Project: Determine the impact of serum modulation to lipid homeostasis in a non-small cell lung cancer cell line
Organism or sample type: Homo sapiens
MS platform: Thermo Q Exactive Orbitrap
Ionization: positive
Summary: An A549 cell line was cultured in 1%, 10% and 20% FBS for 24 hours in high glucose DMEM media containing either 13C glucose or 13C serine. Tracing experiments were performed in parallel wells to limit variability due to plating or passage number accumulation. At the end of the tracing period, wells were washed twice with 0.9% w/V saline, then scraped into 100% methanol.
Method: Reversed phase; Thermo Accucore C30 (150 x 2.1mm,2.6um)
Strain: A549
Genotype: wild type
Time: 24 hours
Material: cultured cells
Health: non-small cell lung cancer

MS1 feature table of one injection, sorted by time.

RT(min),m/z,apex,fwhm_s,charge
25.32,899.826,2.3e5,7,-
25.32,673.591,1.5e5,5,-
25.32,596.222,1.4e5,872,-
25.32,1280.349,1.1e5,9,-
25.33,896.815,6.7e5,7,1
25.33,608.560,4.5e5,9,-
25.33,902.755,2.9e5,9,1
25.33,580.528,2.9e5,7,1
25.33,719.653,1.8e5,3,-
25.33,908.777,1.6e5,7,-
25.33,1368.153,1.5e5,5,1
25.33,906.769,1.2e5,5,-
25.34,1363.201,8.2e5,5,1
25.34,903.900,7.8e5,7,1
25.34,900.828,2.9e5,8,1
25.34,470.259,1.2e5,591,-
25.35,892.803,6.4e5,8,1
25.35,711.547,3.6e5,8,1
25.35,943.891,3.5e5,21,-
25.35,947.904,1.4e5,19,-
25.37,936.837,1.3e5,6,-
25.37,358.367,1.2e5,171,-
25.38,582.544,2.3e5,9,-
25.40,1389.216,4.3e5,5,1
25.40,879.892,3.8e5,6,1
25.40,965.894,2.4e5,19,-
25.40,866.787,2.3e5,6,1
25.40,883.903,1.8e5,5,-
25.40,864.781,1.5e5,6,1
25.41,875.878,8.3e5,6,1
25.41,958.870,1.5e5,20,-
25.42,464.212,5.2e5,958,-
25.42,586.307,3.4e5,982,-
25.42,870.800,2.4e5,6,1
25.42,857.758,2.2e5,8,1
25.42,778.230,1.2e5,19,-
25.42,971.913,1.2e5,20,-
25.43,737.562,3.6e5,6,1
25.43,910.822,2.4e5,6,1
25.43,860.767,2.3e5,6,1
25.43,874.814,1.4e5,6,1
25.43,995.920,1.2e5,14,-
25.43,579.534,1.1e5,8,-
25.44,913.833,1.7e5,6,1
25.44,919.851,1.1e5,5,-
25.47,322.174,1.4e5,73,-
25.54,947.875,1.9e5,16,-
25.56,763.577,2.0e5,8,1
25.56,770.681,1.3e5,8,1
25.57,747.605,9.1e5,7,1
25.57,948.877,1.3e5,15,-
25.58,949.882,1.6e5,16,1
25.59,1035.905,6.0e5,8,1
25.59,1032.894,2.1e5,8,1
25.59,925.873,1.7e5,13,-
25.59,869.828,1.2e5,6,1
25.61,692.634,3.8e5,7,1
25.62,1017.921,1.7e5,16,-
25.62,927.880,1.3e5,12,-
25.62,1019.926,1.2e5,13,1
25.63,919.853,1.1e5,11,-
25.65,921.859,6.4e5,11,1
25.65,1009.891,2.8e5,15,1
25.65,929.886,1.2e5,11,1
25.65,920.856,1.1e5,12,-
25.65,1018.924,1.1e5,25,-
25.66,1016.919,1.7e5,26,-
25.68,678.619,2.5e5,8,1
25.69,918.850,1.5e5,12,-
25.71,902.866,1.5e5,9,-
25.72,862.823,4.8e5,8,1
25.72,865.833,4.3e5,7,1
25.72,1011.902,3.3e5,26,1
25.72,1015.916,2.3e5,26,-
25.74,895.844,7.9e5,7,1
25.74,903.870,2.8e5,8,1
25.74,912.837,1.6e5,8,1
25.75,901.863,2.6e5,8,-
25.75,892.833,2.3e5,8,1
25.75,907.884,1.5e5,9,-
25.75,915.846,1.3e5,7,1
25.75,1061.922,1.1e5,13,1
25.76,640.696,1.1e5,19,-
25.78,730.649,1.1e5,8,1
25.79,652.602,2.4e5,8,-
25.80,839.816,5.3e5,9,-
25.80,566.553,1.4e5,6,-
25.80,1277.262,1.3e5,5,1
25.80,563.542,1.1e5,9,-
25.81,836.806,4.6e5,9,1
25.81,843.830,1.8e5,8,1
25.81,866.815,1.7e5,9,-
25.81,851.857,1.2e5,8,1
25.82,1270.216,5.9e5,5,1
25.82,869.826,1.6e5,6,1
25.82,653.605,1.2e5,8,-
25.83,840.820,2.6e5,9,1
25.83,847.843,2.0e5,9,1
25.83,877.853,1.1e5,5,1
25.83,661.531,1.1e5,8,-
25.84,645.558,8.4e5,8,1
25.85,1268.127,2.4e5,6,1
25.85,646.622,1.4e5,8,-
25.85,644.616,1.2e5,7,-
25.89,1039.926,3.7e5,11,1
25.89,1008.894,1.2e5,27,-
25.90,1289.186,8.8e5,6,1
25.90,1294.142,1.5e5,9,1
25.91,694.649,1.9e5,4,1
25.91,810.790,1.9e5,8,1
25.91,1021.938,1.1e5,8,-
25.92,687.547,2.2e5,8,1
25.93,1315.202,5.8e5,6,1
25.93,1322.244,2.0e5,9,1
25.93,813.801,1.8e5,8,-
25.95,961.889,8.6e5,15,1
25.95,704.632,6.7e5,7,1
25.95,377.398,4.9e5,10,1
25.95,1348.261,4.1e5,6,1
25.95,958.879,3.3e5,15,-
25.95,969.916,1.8e5,23,1
25.96,720.607,1.2e5,6,-
25.97,960.886,2.5e5,13,-
25.98,1341.218,2.0e5,8,1
25.99,1374.277,1.5e5,6,1
26.00,697.588,4.9e5,16,1
26.02,941.832,1.4e5,12,-
26.03,614.587,3.9e5,7,1
26.04,932.864,6.8e5,10,1
26.04,945.907,6.0e5,12,1
26.04,1065.942,2.3e5,10,1
26.04,1063.935,1.6e5,10,1
26.05,730.648,3.3e5,8,1
26.05,949.920,2.4e5,13,1
26.06,941.894,7.0e5,12,1
26.06,1367.233,1.2e5,10,1
26.07,940.829,1.9e5,12,-
26.07,942.835,1.7e5,13,1
26.07,984.894,1.2e5,25,-
26.09,739.578,1.7e5,8,1
26.09,746.681,1.1e5,6,1
26.10,723.604,8.0e5,8,1
26.11,990.914,1.7e5,17,-
26.11,918.827,1.5e5,9,-
26.13,991.918,2.2e5,14,1
26.14,921.898,9.6e5,9,1
26.14,925.911,4.5e5,8,1
26.14,914.814,3.2e5,8,1
26.14,929.925,2.1e5,10,-
26.14,928.922,1.8e5,8,-
26.14,851.251,1.1e5,40,1
26.15,906.848,8.5e5,8,1
26.15,926.853,1.2e5,9,1
26.16,922.840,1.7e5,9,1
26.16,931.931,1.5e5,9,1
26.16,920.834,1.5e5,8,1
26.17,927.918,3.3e5,9,-
26.17,930.927,1.3e5,9,-
26.17,995.931,1.1e5,28,-
26.22,883.843,8.0e5,7,-
26.22,889.863,5.5e5,7,1
26.22,885.849,5.2e5,7,1
26.22,899.896,3.1e5,7,-
26.23,901.903,2.5e5,7,1
26.23,905.916,1.6e5,6,1
26.24,891.869,6.1e5,7,1
26.24,895.883,5.1e5,7,1
26.24,749.620,2.1e5,12,1
26.25,884.846,4.6e5,7,-
26.25,748.678,3.4e5,13,1
26.25,900.900,1.8e5,8,-
26.25,885.788,1.4e5,8,1
26.25,888.799,1.1e5,6,-
26.26,894.880,4.0e5,8,-
26.31,659.573,2.6e5,8,1
26.32,1291.202,1.3e5,6,1
26.34,975.905,1.6e5,12,1
26.37,680.634,3.5e5,9,1
26.39,1067.949,4.0e5,8,1
26.39,1060.925,2.1e5,7,1
26.40,1063.936,5.4e5,8,1
26.40,949.890,2.4e5,10,1
26.40,946.879,1.1e5,9,1
26.42,235.119,1.8e5,73,-
26.42,779.649,1.2e5,7,-
26.43,1041.938,3.1e5,9,1
26.43,775.635,2.8e5,8,1
26.43,1045.950,2.0e5,7,1
26.43,953.902,1.5e5,8,1
26.43,397.237,1.2e5,544,-
26.44,706.649,3.9e5,8,-
26.44,1049.962,1.2e5,8,-
26.44,610.595,1.1e5,88,-
26.45,708.656,1.7e5,7,1
26.47,1018.936,1.1e5,26,-
26.48,707.652,2.0e5,8,-
26.53,923.874,1.2e5,12,-
26.54,628.602,2.3e5,8,1
26.55,668.634,1.4e5,9,1
26.58,1035.913,1.1e5,8,-
